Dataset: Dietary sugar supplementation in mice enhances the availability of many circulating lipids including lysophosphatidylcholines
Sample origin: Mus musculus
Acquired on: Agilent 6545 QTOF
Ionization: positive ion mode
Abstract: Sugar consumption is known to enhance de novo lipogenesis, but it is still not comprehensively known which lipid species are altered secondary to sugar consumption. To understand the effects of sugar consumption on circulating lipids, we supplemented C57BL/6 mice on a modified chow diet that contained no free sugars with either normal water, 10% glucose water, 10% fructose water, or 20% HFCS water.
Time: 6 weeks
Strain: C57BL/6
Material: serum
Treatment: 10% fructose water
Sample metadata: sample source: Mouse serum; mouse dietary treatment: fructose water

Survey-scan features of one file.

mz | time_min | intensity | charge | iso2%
768.6 | 16.80 | 6.5e2 | - | -
840.6 | 16.81 | 8.5e2 | 1 | -
572.4 | 16.82 | 4.8e2 | - | -
607.5 | 16.82 | 2.9e2 | - | -
849.6 | 16.83 | 5.1e2 | - | -
860.5 | 16.83 | 3.8e2 | - | -
968.5 | 16.83 | 3.6e2 | - | -
990.4 | 16.83 | 3.5e2 | - | -
528.4 | 16.84 | 4.5e2 | - | -
805.5 | 16.84 | 3.7e2 | - | -
788.6 | 16.85 | 1.3e3 | 1 | -
724.6 | 16.85 | 6.0e2 | 1 | -
511.4 | 16.85 | 4.2e2 | - | -
946.5 | 16.85 | 4.5e2 | - | -
792.5 | 16.86 | 1.6e3 | - | -
832.6 | 16.86 | 1.5e3 | - | -
445.4 | 16.86 | 7.1e2 | - | -
469.4 | 16.86 | 4.3e2 | - | -
742.5 | 16.87 | 6.3e2 | - | -
764.5 | 16.87 | 2.8e2 | - | -
807.6 | 16.88 | 3.9e2 | - | -
917.6 | 16.89 | 2.8e2 | - | -
772.6 | 16.90 | 1.2e3 | - | -
242.9 | 16.91 | 7.2e2 | - | -
264.9 | 16.93 | 4.5e2 | - | -
796.5 | 16.95 | 1.5e3 | - | -
911.6 | 16.99 | 1.7e3 | - | -
906.6 | 17.00 | 1.2e3 | 1 | 22
283.3 | 17.00 | 9.2e2 | - | -
933.5 | 17.00 | 7.0e2 | 1 | -
889.6 | 17.01 | 9.5e2 | 1 | -
912.6 | 17.01 | 8.6e2 | - | -
484.4 | 17.01 | 4.2e2 | - | -
486.4 | 17.03 | 1.2e3 | 1 | -
773.5 | 17.03 | 8.2e2 | - | -
819.6 | 17.03 | 5.2e2 | - | -
795.6 | 17.03 | 4.7e2 | - | -
766.6 | 17.04 | 1.6e3 | 1 | -
823.6 | 17.04 | 3.6e2 | - | -
686.6 | 17.04 | 6.5e2 | - | -
1215.7 | 17.04 | 6.1e2 | 1 | -
795.6 | 17.05 | 8.5e2 | - | -
793.6 | 17.05 | 7.8e2 | - | -
597.5 | 17.05 | 7.4e2 | - | -
556.5 | 17.05 | 7.3e2 | 1 | -
761.6 | 17.05 | 3.6e2 | - | -
716.4 | 17.05 | 3.5e2 | - | -
151.1 | 17.05 | 3.3e2 | - | -
766.6 | 17.06 | 1.3e3 | - | -
924.3 | 17.06 | 1.1e3 | 1 | -
563.6 | 17.06 | 6.3e2 | - | -
1199.8 | 17.06 | 4.4e2 | 1 | -
764.6 | 17.06 | 3.0e2 | - | -
790.6 | 17.07 | 1.8e3 | 1 | -
263.2 | 17.07 | 7.9e2 | - | -
346.3 | 17.07 | 6.3e2 | - | -
509.5 | 17.07 | 4.8e2 | - | -
483.4 | 17.07 | 4.4e2 | - | -
156.1 | 17.07 | 3.9e2 | - | -
788.5 | 17.07 | 3.0e2 | - | -
212.2 | 17.07 | 2.9e2 | - | -
592.6 | 17.08 | 1.9e3 | 1 | 20
265.3 | 17.08 | 1.1e3 | - | -
798.6 | 17.08 | 1.1e3 | - | -
718.6 | 17.08 | 6.3e2 | 1 | -
822.6 | 17.08 | 5.6e2 | - | -
936.6 | 17.08 | 3.2e2 | - | -
820.6 | 17.08 | 3.1e2 | - | -
777.6 | 17.09 | 7.5e2 | - | -
505.4 | 17.09 | 4.3e2 | - | -
566.6 | 17.09 | 3.7e2 | - | -
391.3 | 17.09 | 5.6e2 | - | -
506.5 | 17.09 | 5.1e2 | - | -
427.4 | 17.09 | 3.1e2 | - | -
832.6 | 17.10 | 1.3e3 | - | -
257.3 | 17.10 | 1.1e3 | - | -
524.5 | 17.10 | 8.1e2 | 1 | -
198.2 | 17.10 | 4.4e2 | - | -
546.5 | 17.10 | 3.5e2 | - | -
818.6 | 17.11 | 9.3e2 | - | -
878.6 | 17.11 | 9.2e2 | 1 | -
830.6 | 17.11 | 4.1e2 | - | -
1077.5 | 17.11 | 2.9e2 | - | -
857.1 | 17.12 | 1.1e3 | - | -
1054.5 | 17.12 | 7.0e2 | 1 | -
184.1 | 17.12 | 6.6e2 | - | -
778.6 | 17.12 | 3.5e2 | - | -
652.6 | 17.12 | 3.0e2 | - | -
832.6 | 17.13 | 1.3e3 | - | -
776.6 | 17.13 | 7.4e2 | - | -
915.5 | 17.13 | 5.2e2 | 1 | -
1273.9 | 17.13 | 4.5e2 | - | -
816.6 | 17.14 | 1.6e3 | 1 | -
753.6 | 17.14 | 1.1e3 | 1 | -
942.6 | 17.14 | 9.6e2 | - | -
893.6 | 17.14 | 8.2e2 | 1 | -
1274.4 | 17.14 | 5.3e2 | - | -
383.3 | 17.14 | 4.0e2 | - | -
1076.5 | 17.14 | 3.5e2 | - | -
780.6 | 17.14 | 1.6e3 | 1 | 16
